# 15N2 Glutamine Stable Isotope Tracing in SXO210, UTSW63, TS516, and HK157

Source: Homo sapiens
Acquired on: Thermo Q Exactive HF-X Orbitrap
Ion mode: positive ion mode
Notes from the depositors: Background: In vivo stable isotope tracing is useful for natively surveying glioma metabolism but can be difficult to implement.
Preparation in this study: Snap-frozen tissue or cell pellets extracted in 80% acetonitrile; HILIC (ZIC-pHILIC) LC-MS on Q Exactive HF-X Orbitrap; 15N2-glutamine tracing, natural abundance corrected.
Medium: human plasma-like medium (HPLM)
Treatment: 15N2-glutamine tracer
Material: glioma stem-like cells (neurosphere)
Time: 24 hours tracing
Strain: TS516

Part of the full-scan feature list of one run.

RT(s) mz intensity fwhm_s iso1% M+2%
840 120.047 9.2e4 21 - -
840 122.078 7.2e4 21 - -
840 370.981 5.2e4 37 - -
840 511.855 3.2e4 53 - -
840 186.029 3.0e4 11 - -
840 148.096 2.7e4 15 - -
840 390.981 2.6e4 37 - -
840 176.091 2.3e4 11 - -
842 352.920 1.0e5 66 - -
842 213.097 8.5e4 12 - -
842 432.083 4.1e4 37 - -
842 810.739 3.7e4 34 - -
842 164.091 3.5e4 58 - -
842 365.206 3.4e4 18 - -
842 386.152 3.0e4 28 - -
842 300.961 2.7e4 8 - -
842 139.987 2.5e4 8 - -
842 610.780 2.3e4 12 - -
842 398.849 2.2e4 26 - -
843 335.943 1.9e5 127 - -
843 353.954 9.7e4 122 - -
843 334.959 9.0e4 51 - -
843 188.091 6.7e4 20 - -
843 357.925 5.7e4 40 - -
843 240.995 3.7e4 9 - -
843 510.837 3.1e4 49 - -
843 252.048 3.0e4 48 - -
843 105.042 2.9e4 12 - -
843 178.035 2.6e4 13 - -
844 298.943 3.3e5 131 - -
844 299.977 9.6e4 109 - -
844 256.982 7.9e4 84 - -
844 158.012 4.5e4 28 - -
844 281.037 3.7e4 63 - -
844 300.940 3.7e4 18 - -
844 89.086 2.7e4 105 - -
844 356.068 2.7e4 7 - -
844 439.839 2.2e4 20 - -
844 273.959 2.1e4 13 - -
846 132.101 7.3e4 101 - -
